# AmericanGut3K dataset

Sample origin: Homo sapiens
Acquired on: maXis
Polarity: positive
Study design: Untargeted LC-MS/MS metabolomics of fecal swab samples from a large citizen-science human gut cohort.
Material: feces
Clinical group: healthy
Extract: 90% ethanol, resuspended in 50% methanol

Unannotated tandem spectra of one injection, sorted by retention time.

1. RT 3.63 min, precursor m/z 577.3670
89.0581	63
133.0849	100
144.0731	20
167.0946	13
176.0719	12
177.1108	36
207.0536	15
221.1393	29
237.0786	29
276.1548	28
288.1567	13
331.1733	11
451.9908	13
477.2055	13
560.3169	15
563.2692	38
568.8543	60
569.8701	18
571.3261	28
571.8361	31
574.7766	13
575.3348	22

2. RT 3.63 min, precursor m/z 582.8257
89.0618	24
133.0834	21
134.0896	9
166.0886	14
177.1161	12
188.1031	9
193.0487	23
210.1205	11
221.1399	12
232.1308	12
237.0732	11
254.1405	7
296.0831	7
439.2552	6
571.3322	34
571.8344	8
572.3405	9
579.8530	33
580.3235	8
580.8557	7
581.1936	10
582.8241	100

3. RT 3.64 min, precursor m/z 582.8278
87.0454	18
89.0596	97
133.0852	100
155.0951	26
168.1068	21
175.0976	17
177.1163	54
188.0977	18
199.1254	26
221.1395	28
237.0804	14
393.9756	14
558.0181	25
563.2757	21
564.2699	15
571.3303	25
571.8381	25
579.8411	57
580.3082	20
580.3542	22
580.8394	17
582.8251	89

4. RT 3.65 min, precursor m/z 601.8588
89.0591	32
117.0907	8
133.0855	30
166.0896	19
177.1100	21
188.1002	11
199.1273	8
210.1227	12
221.1401	11
232.1296	20
254.1339	8
276.1599	14
342.1992	10
516.8248	9
590.8643	29
593.3478	35
593.8566	17
594.3548	14
599.3826	28
599.8892	10
600.2900	9
601.8591	100

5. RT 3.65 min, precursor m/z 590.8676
87.0403	12
89.0593	90
91.0770	11
102.0659	17
133.0845	100
155.0995	11
177.1144	88
178.1263	12
194.0927	10
199.1243	13
208.1381	26
221.1425	24
232.1156	9
254.1358	16
265.1611	52
287.0915	9
298.1713	11
334.1623	11
369.1143	10
411.1773	11
582.8516	15
589.3199	62

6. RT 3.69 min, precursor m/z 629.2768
103.0385	4
124.0816	5
131.0834	4
177.1076	4
225.0441	4
226.0840	4
238.0867	4
278.1593	4
283.0644	4
325.1417	4
334.9438	4
376.1389	4
448.7541	5
517.8272	5
604.8383	4
609.3075	5
626.2853	15
626.3484	100
626.8516	79
627.1373	4
627.3484	38
629.2791	56

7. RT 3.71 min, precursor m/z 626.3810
89.0590	7
133.0853	7
177.1100	3
221.1374	3
243.9388	2
244.9262	2
245.9375	5
247.9326	3
269.9368	3
290.9272	2
331.9522	3
477.9866	2
540.0050	3
541.0040	6
622.0320	4
623.0317	100
623.8731	3
624.0333	26
624.3817	4

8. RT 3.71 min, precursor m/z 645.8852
89.0592	37
133.0881	73
134.0898	14
177.1091	88
232.1198	17
243.1552	15
276.1573	21
483.2763	16
568.8591	14
612.6343	16
634.9028	33
635.3966	55
637.3802	74
637.8841	18
638.3704	25
638.4036	19
643.3513	16
643.4107	76
643.9144	72
644.0103	69
644.3381	17
645.8862	100

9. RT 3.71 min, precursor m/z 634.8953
89.0589	70
90.0681	12
91.0621	11
124.0815	10
131.0697	18
133.0855	100
134.0870	18
164.0765	14
177.1124	43
178.1112	15
210.1154	16
217.1438	9
221.1400	35
232.1354	11
243.1499	9
246.0231	14
252.1644	9
317.7124	11
375.2023	10
546.8517	12
619.6221	9
633.3360	40

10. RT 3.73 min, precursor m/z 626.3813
89.0581	8
133.0865	11
177.1142	7
212.9167	3
228.9103	3
243.9411	2
245.9350	3
246.9181	2
247.9303	3
267.9424	3
290.9245	3
291.9327	4
331.9527	3
394.9712	4
414.9851	4
478.9911	4
539.9999	5
541.0143	10
559.0232	3
622.0291	3
623.0337	100
624.0328	37

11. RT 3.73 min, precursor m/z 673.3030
89.0582	9
145.0093	8
151.0096	9
201.1207	12
207.0560	9
221.8715	11
303.0248	8
311.0536	10
316.0920	12
430.0548	13
484.0437	10
534.2042	10
594.0185	10
595.0493	11
619.2542	9
624.8506	8
661.3958	10
670.3774	100
670.8812	92
670.9952	8
671.3774	30
673.3094	100

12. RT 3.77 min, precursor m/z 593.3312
166.0859	3
180.1051	7
211.1252	9
212.1267	3
257.0346	3
259.0466	3
270.1340	5
271.1488	4
285.1583	11
288.1590	3
343.1661	52
344.1703	61
345.1757	24
468.2457	5
469.2524	5
470.2710	8
471.2535	3
507.9745	3
590.3095	4
591.2644	3
591.3171	25
593.3366	100

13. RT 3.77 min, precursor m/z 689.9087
89.0581	46
133.0869	50
155.1063	16
166.0938	14
210.1164	16
221.1361	28
251.1426	14
287.1418	17
327.1070	16
329.1795	16
383.1949	14
438.3700	16
620.2819	16
640.0497	19
667.5032	15
678.9169	22
679.4339	15
679.9195	43
681.4064	25
687.4378	30
687.9348	38
689.9076	100

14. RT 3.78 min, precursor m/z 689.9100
79.0483	24
87.0476	24
89.0627	97
124.0794	23
133.0780	59
146.0905	24
177.1146	78
193.0505	33
241.1361	33
295.6948	41
338.0744	30
429.4832	24
553.5930	22
574.4376	22
667.5040	27
667.8408	22
678.9247	43
679.4075	21
687.4366	60
687.9349	41
688.2789	23
689.9064	100

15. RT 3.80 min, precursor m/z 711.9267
89.0463	12
89.0584	18
130.0887	10
133.0863	30
173.0935	12
177.1124	32
193.0481	21
210.1069	13
260.1511	10
295.6876	12
298.6747	11
327.2131	11
565.1753	21
579.2569	11
584.3241	12
596.6511	11
650.3816	15
703.4212	13
703.9224	21
709.4416	27
709.9432	17
711.9274	100

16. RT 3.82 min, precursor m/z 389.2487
97.1052	5
123.0635	3
150.1364	3
167.0729	3
170.1288	5
176.1046	3
184.0043	3
188.0694	3
233.1120	3
242.1241	2
251.0479	4
269.1076	4
277.1012	4
303.1861	3
304.1109	4
309.1321	4
330.0867	4
335.1846	3
371.2391	4
383.8667	3
387.2368	14
389.2512	100

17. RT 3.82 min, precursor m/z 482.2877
89.0584	100
111.0720	10
124.0797	17
131.0688	19
133.0847	40
144.0577	13
144.0759	11
155.1012	22
166.0894	54
177.1140	35
178.1179	17
188.1022	14
190.1184	12
199.1254	16
210.1210	11
232.1316	15
251.0734	12
254.1378	34
255.1448	12
256.1779	14
309.8452	12
331.2203	14

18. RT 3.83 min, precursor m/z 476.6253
83.0471	9
89.0606	100
102.0685	28
116.9192	10
122.0915	11
124.0829	10
131.0717	24
133.0852	89
134.0903	16
144.0787	10
155.0981	43
168.1063	16
177.1132	49
190.1176	9
199.1278	10
199.1666	9
221.1409	27
222.1402	10
241.1384	9
246.9294	10
392.2212	9
446.5149	9

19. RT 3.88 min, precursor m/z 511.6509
80.0530	16
87.0466	15
89.0614	64
102.0673	26
120.9361	11
124.0799	44
133.0851	100
144.0791	30
145.0818	13
159.0496	11
166.0898	14
168.1039	11
177.1146	32
199.1241	17
210.1311	15
221.1379	31
243.1516	31
254.1427	27
328.6851	14
397.0547	11
505.9506	11
506.3139	11

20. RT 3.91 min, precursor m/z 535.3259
87.0451	14
89.0591	65
102.0639	9
117.0943	7
124.0794	31
133.0854	100
146.0949	25
155.0965	17
164.1052	10
177.1110	49
188.1076	6
199.0978	7
199.1259	24
219.1132	11
221.1431	17
233.1612	6
236.1246	7
254.1516	10
267.9447	6
321.8331	8
532.5939	7
532.6230	7

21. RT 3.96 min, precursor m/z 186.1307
79.0182	15
83.0882	8
99.0623	9
100.9907	7
103.9392	8
107.0555	14
127.0915	27
128.0703	5
128.0978	9
143.9572	6
145.1027	15
146.1066	9
163.1152	100
163.9388	7
164.1216	23
180.0215	6
181.0890	8
181.1257	46
186.1277	36

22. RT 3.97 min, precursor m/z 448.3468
89.0567	3
118.0808	2
128.0668	4
133.0891	4
161.1306	5
164.9369	2
188.1037	4
213.1439	3
255.2121	3
273.2164	4
300.2475	2
341.2393	3
357.9507	2
428.3178	11
429.3127	3
430.3312	100
431.2382	3
431.3344	32
432.3407	5
446.2360	2
446.3273	5
448.3418	4

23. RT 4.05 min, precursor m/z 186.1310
75.0258	15
79.0212	4
83.0841	13
89.0397	9
94.0376	7
99.0624	6
103.0598	8
121.0658	6
126.0222	6
127.0936	6
128.0785	5
130.9987	4
143.0876	6
145.0903	6
162.0045	7
163.0838	4
163.1143	100
171.9382	7
181.1274	21
186.1286	23

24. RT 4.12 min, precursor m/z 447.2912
128.0707	2
136.0674	2
175.1484	2
193.0380	3
237.0791	3
243.1294	2
259.2034	2
268.1262	2
319.8232	2
323.0644	2
361.9570	2
363.3508	2
385.9259	2
408.3067	3
427.1404	2
428.3098	11
429.3210	6
430.2008	2
430.3243	6
431.3284	3
445.2831	3
447.2925	100

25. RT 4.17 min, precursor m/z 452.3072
99.9846	9
133.1063	11
156.0728	9
159.1154	12
164.9341	8
165.9452	9
210.1165	9
215.0592	9
220.9430	8
238.1790	11
255.1643	8
317.1657	10
341.2416	10
357.1916	8
379.2639	8
400.2990	12
406.3054	10
432.3361	8
435.1982	8
449.2313	14
449.6969	9
452.3112	100

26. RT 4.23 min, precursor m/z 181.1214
81.0680	16
97.0638	10
119.0835	7
121.1004	12
129.9781	10
131.9751	10
135.1198	14
148.0527	10
157.0683	9
163.1099	11
166.0984	9
181.1234	100

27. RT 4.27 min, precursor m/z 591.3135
89.0661	11
166.0908	10
183.0792	11
213.0082	11
237.0203	12
276.1648	11
299.1298	40
300.1436	16
308.6639	11
347.1962	11
360.3635	11
447.2162	14
448.2332	14
464.2285	14
466.2341	84
467.2325	14
491.5391	11
553.7755	11
573.8054	11
584.2899	11
589.2956	57
591.3124	100

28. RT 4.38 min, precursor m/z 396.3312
107.0832	8
118.9425	6
131.1044	6
137.0966	7
145.0851	6
147.9185	8
149.0902	6
153.1271	6
154.0747	11
178.8943	11
183.1100	8
203.1213	7
250.9486	8
286.9241	8
293.1736	6
301.2189	6
333.1351	10
341.1765	7
351.9851	8
379.2372	8
394.2425	6
396.3256	100

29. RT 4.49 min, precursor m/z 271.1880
83.0858	9
136.9867	8
139.0080	5
151.1115	8
159.0228	10
191.1765	7
197.8791	6
201.0488	10
205.0385	10
206.9234	10
207.0496	8
209.0606	8
211.9287	8
223.1631	8
240.1100	12
243.8741	10
249.1039	7
249.2265	9
253.1864	10
260.1050	6
261.1153	6
271.1885	100

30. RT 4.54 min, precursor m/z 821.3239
95.0460	10
121.0844	11
143.0705	9
152.9659	9
175.0609	10
177.1212	12
193.0562	10
283.1052	10
288.0389	11
301.0850	11
341.0315	9
386.0986	11
391.2308	10
392.1588	9
399.3068	9
429.2517	10
437.0425	10
438.4872	11
530.2896	9
666.1898	12
751.1797	13
821.3229	100

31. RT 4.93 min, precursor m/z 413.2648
84.0821	4
133.0879	3
147.1219	4
154.9399	4
173.1273	4
227.0916	3
229.1266	6
235.8952	5
247.1522	5
262.1726	4
268.1444	3
300.1079	4
354.2349	4
358.2686	5
371.9821	5
393.0183	7
393.2165	4
394.2926	8
411.2041	5
411.2780	3
411.3611	5
413.2636	100

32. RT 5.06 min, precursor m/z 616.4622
212.9173	62
243.9408	64
245.9383	48
246.9205	44
247.9331	43
248.9174	51
250.9207	34
267.9370	48
287.9493	100
289.9390	33
290.9301	84
311.9453	43
331.9490	51
393.9708	71
413.9785	58
458.0076	33
475.9973	39
477.9852	43
540.0023	74
558.0073	59
613.2742	44
616.4688	100

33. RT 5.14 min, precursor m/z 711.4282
115.9578	6
145.0482	7
165.0885	7
187.7900	8
257.0766	9
323.1566	7
323.1767	6
325.1956	8
372.7309	8
413.2650	100
414.2723	33
422.9288	8
447.1309	9
522.6848	7
563.3387	10
570.3187	7
591.2968	7
608.4312	8
611.2988	7
631.5056	9
693.4368	8
708.3808	9

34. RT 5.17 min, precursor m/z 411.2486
84.0817	2
107.0849	1
118.0477	1
167.1454	2
241.0826	2
241.1547	2
294.2291	2
310.2592	2
315.1879	2
321.1648	1
335.2784	1
338.2578	2
349.1974	2
351.1874	1
352.2893	2
355.7166	2
374.2711	2
382.6789	1
394.2977	2
395.1921	1
409.2201	3
411.2493	100

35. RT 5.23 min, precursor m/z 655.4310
98.9836	15
145.0989	10
157.1012	7
158.9497	8
199.1477	8
232.1758	7
268.2303	7
271.1747	7
307.2372	13
325.2523	75
326.2669	8
335.2349	12
353.2450	21
357.1479	8
371.2575	100
372.2663	40
373.2730	18
389.2642	65
390.2647	33
475.2301	12
653.2703	13
655.4335	16

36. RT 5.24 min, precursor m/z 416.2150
91.0555	2
107.0864	2
119.0855	100
120.0880	11
133.0657	4
135.0801	17
281.1386	3
297.2009	3
409.1615	3
416.2148	3

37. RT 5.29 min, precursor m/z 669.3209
137.0572	10
149.1338	12
266.1739	9
270.9224	9
289.1000	9
326.6638	9
335.1600	8
339.2948	9
343.1281	21
357.1448	100
359.1417	9
389.2002	7
392.1533	12
399.1286	8
402.2969	9
447.0789	7
486.2579	10
621.2986	8
622.0327	17
650.2292	8
651.2249	8
667.3911	14

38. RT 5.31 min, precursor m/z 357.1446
81.0705	8
91.0547	8
95.0531	9
101.0693	13
131.0805	7
132.0610	8
171.0653	9
177.1577	6
188.0847	10
198.2190	7
220.9280	7
237.1738	10
254.1732	9
291.1826	6
293.2064	7
307.1302	7
314.1924	6
320.2706	9
332.1953	7
357.1489	100

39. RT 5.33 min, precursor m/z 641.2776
111.0740	5
137.0943	8
158.1119	5
197.1367	6
199.1470	9
200.1470	10
257.1624	5
259.1686	6
328.1624	5
401.1942	5
453.0988	5
461.2275	6
461.2642	6
462.2095	5
464.2702	6
519.2535	10
521.2325	18
581.2641	12
582.2753	7
638.2854	6
639.2964	38
641.2781	100

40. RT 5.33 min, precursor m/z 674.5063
81.0348	27
89.0598	27
115.0738	32
117.0961	69
156.0944	29
175.1003	29
178.1182	33
255.1745	41
265.0106	32
292.1895	32
330.2257	31
356.1731	31
357.1447	44
359.1602	31
379.1871	36
465.3222	30
555.3982	32
598.5840	29
639.0051	31
655.3333	29
659.4767	53
674.5101	100

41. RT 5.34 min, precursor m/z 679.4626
117.0903	3
137.0379	2
157.0796	1
163.1018	2
211.1446	2
267.2728	2
287.2426	2
325.1515	2
335.1597	2
343.1284	5
349.2487	2
354.1704	1
357.1553	2
559.2812	3
609.5369	1
654.9070	2
663.2404	2
664.1594	2
675.9730	2
677.4687	1
677.5386	1
679.4626	100

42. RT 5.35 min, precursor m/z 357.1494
95.0840	5
129.0665	6
147.1194	5
163.1472	6
171.0494	7
171.1173	5
177.0947	5
201.0966	7
211.0596	5
213.1313	6
249.2179	5
251.0529	5
321.9438	7
341.3294	5
355.2487	12
355.2887	12
357.1443	100

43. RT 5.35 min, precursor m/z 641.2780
113.0946	5
115.0794	6
133.0876	7
145.1019	5
146.0918	4
199.1452	19
210.1283	5
259.7518	5
327.1904	7
333.2037	4
357.1564	7
461.2106	11
461.3162	6
467.2502	5
521.2190	5
579.2709	11
582.2742	5
607.4549	5
610.2639	5
639.3000	88
639.3886	5
641.2778	100

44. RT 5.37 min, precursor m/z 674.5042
117.0881	78
147.0807	23
177.1113	23
231.1685	25
243.1474	22
291.2300	28
323.8445	26
343.1322	46
357.1433	40
358.1526	23
359.1329	27
359.1659	22
415.2531	22
430.2117	23
435.2341	22
638.2637	22
645.3596	26
657.4724	26
658.4965	23
671.0986	28
671.3193	36
674.5089	100

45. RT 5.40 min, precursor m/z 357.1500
95.0507	7
98.9878	7
105.0700	10
106.0738	7
115.0497	11
141.0677	8
149.0745	7
150.0214	10
153.0929	7
159.0438	7
208.0276	10
212.1110	10
215.1466	10
235.1632	6
238.2530	10
244.0375	8
257.1897	10
323.2796	7
333.1883	7
337.0938	8
340.7165	13
357.1473	100

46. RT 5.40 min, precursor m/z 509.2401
107.0917	10
141.0643	10
153.0884	11
161.1331	11
171.0725	10
193.1005	9
205.1237	10
318.9796	11
329.1725	19
357.1451	11
389.1974	11
436.6881	12
444.3346	10
449.2273	18
450.2212	15
465.1581	11
474.2594	9
484.1418	9
487.4514	11
491.7957	11
507.2856	10
509.2334	100

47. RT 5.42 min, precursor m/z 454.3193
109.1016	9
123.1177	9
127.1090	10
141.0685	31
150.1363	11
154.0782	12
189.1616	10
215.0959	8
221.1483	9
264.1076	8
294.2422	100
294.3273	10
295.2462	16
321.0209	10
327.0145	10
340.2775	9
371.1637	18
403.2084	11
408.1907	8
424.1836	12
433.1449	11
436.2998	9

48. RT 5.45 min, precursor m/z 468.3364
80.9481	8
149.1383	8
154.9438	7
169.0964	8
173.0779	12
183.1129	10
187.1106	10
202.0854	9
211.1508	11
231.1700	10
233.1241	11
261.1164	8
262.2499	17
308.1426	8
308.2573	100
309.2560	8
326.3131	11
381.0757	8
410.3145	12
465.2529	8
465.3028	9
468.3326	31

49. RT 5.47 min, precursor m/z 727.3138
240.0791	9
285.1857	12
289.0670	9
336.1611	9
377.2746	15
409.2183	9
413.2581	17
415.2704	11
425.2359	17
487.2377	9
540.3559	12
547.2601	21
607.2778	26
609.3150	9
651.2682	9
667.2895	17
668.2957	11
703.2973	25
705.3965	9
722.3317	10
725.3302	30
727.3195	100

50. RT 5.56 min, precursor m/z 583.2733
81.0692	4
101.0586	5
117.0844	4
170.1061	5
179.1509	4
221.1331	5
254.1413	4
310.2571	4
341.2123	5
341.2802	4
343.1918	7
355.3023	5
393.9325	4
401.2294	4
419.2128	4
461.2517	15
463.2303	13
521.2806	16
523.2474	19
558.0074	6
581.2933	90
583.2761	100

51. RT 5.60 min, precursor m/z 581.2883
117.0719	12
131.0823	10
201.1600	17
204.9761	10
261.1778	12
283.2272	11
303.7159	12
321.2075	25
322.2008	13
382.2419	15
401.2312	16
403.2783	10
404.2102	11
462.2892	11
463.2299	14
469.0156	10
502.2569	17
521.2800	29
522.2773	23
523.2477	10
523.2871	10
581.2945	100

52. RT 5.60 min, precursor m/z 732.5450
99.0803	14
117.0882	37
118.9072	20
131.0617	14
131.0826	19
147.0776	14
156.0747	15
175.1327	37
180.0955	15
184.0706	20
297.1805	20
326.2132	14
339.2241	16
519.2254	15
709.2968	22
715.5315	37
724.3638	17
727.7459	17
729.4411	15
730.3340	15
730.4467	18
732.5472	100

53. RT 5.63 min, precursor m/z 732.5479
89.0603	18
117.0905	31
127.1509	16
136.0724	17
175.1387	37
233.1700	33
248.1320	15
252.1989	14
259.1745	17
269.2142	17
311.2013	15
329.1859	17
417.2380	16
432.2379	14
433.2178	16
639.3557	33
696.4869	18
716.5444	16
717.5433	15
730.3355	18
730.4921	15
732.5380	100

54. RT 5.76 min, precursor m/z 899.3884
134.0861	11
154.0718	10
168.0959	9
184.0602	10
203.1046	9
213.0899	9
333.1748	17
337.2238	24
340.2139	9
439.2436	18
475.2723	12
479.2384	16
538.8979	12
547.2482	10
574.3315	11
601.3572	10
659.3212	11
839.3692	10
854.7957	12
896.9977	10
897.4045	30
899.3973	100

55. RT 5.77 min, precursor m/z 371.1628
95.0881	5
123.0408	5
133.1053	3
147.0619	3
192.9041	5
212.9137	5
249.9207	4
321.0321	5
328.2057	3
329.2015	5
335.3017	4
337.2367	4
351.2307	4
352.2958	6
355.2791	8
356.4355	3
364.2298	3
369.2571	3
369.2843	4
369.4414	4
371.1631	100

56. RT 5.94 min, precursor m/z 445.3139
80.9472	1
95.0837	2
109.1063	1
121.1000	1
133.0810	1
133.1018	3
144.0789	1
161.1333	2
166.0900	2
175.1515	1
199.0430	2
199.1328	1
203.1776	1
204.1845	2
226.8353	1
263.2001	1
270.6999	1
350.2946	1
421.7829	1
426.3123	1
443.6964	1
445.3145	100

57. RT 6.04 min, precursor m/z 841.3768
159.1194	3
167.0871	4
194.1072	4
216.1499	3
241.1988	4
279.2149	4
303.2482	3
385.1785	4
482.2670	3
539.3069	4
601.2880	4
708.4113	4
720.3582	4
721.3265	5
761.3822	5
779.3854	11
780.3796	7
781.3613	17
782.3668	7
837.6478	4
839.4000	41
841.3844	100

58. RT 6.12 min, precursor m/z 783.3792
108.0880	13
119.0493	9
151.1104	9
210.1161	11
439.2468	11
541.3155	22
541.9302	11
543.3013	17
602.3375	11
603.2969	10
625.0408	9
663.3402	19
721.3796	26
722.3807	13
723.3682	15
725.8561	11
773.5287	10
779.4057	10
779.5281	9
780.3860	13
781.3996	100
783.3779	84

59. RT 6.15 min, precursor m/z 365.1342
93.0678	10
132.9578	8
161.1394	9
187.8839	7
188.9761	6
215.0630	7
225.1319	5
235.1181	8
243.1033	9
273.1848	7
305.2443	5
349.2913	7
365.1354	100

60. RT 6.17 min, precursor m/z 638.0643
85.0994	24
87.0455	24
89.0601	52
102.0670	17
133.0857	100
144.0740	27
147.0784	16
149.0970	17
166.0948	26
177.1104	75
191.1058	18
199.1255	17
221.1355	34
234.1482	17
247.1999	25
276.1581	18
407.2032	27
451.2285	24
630.7291	29
636.0739	23
636.4020	61
638.0579	64
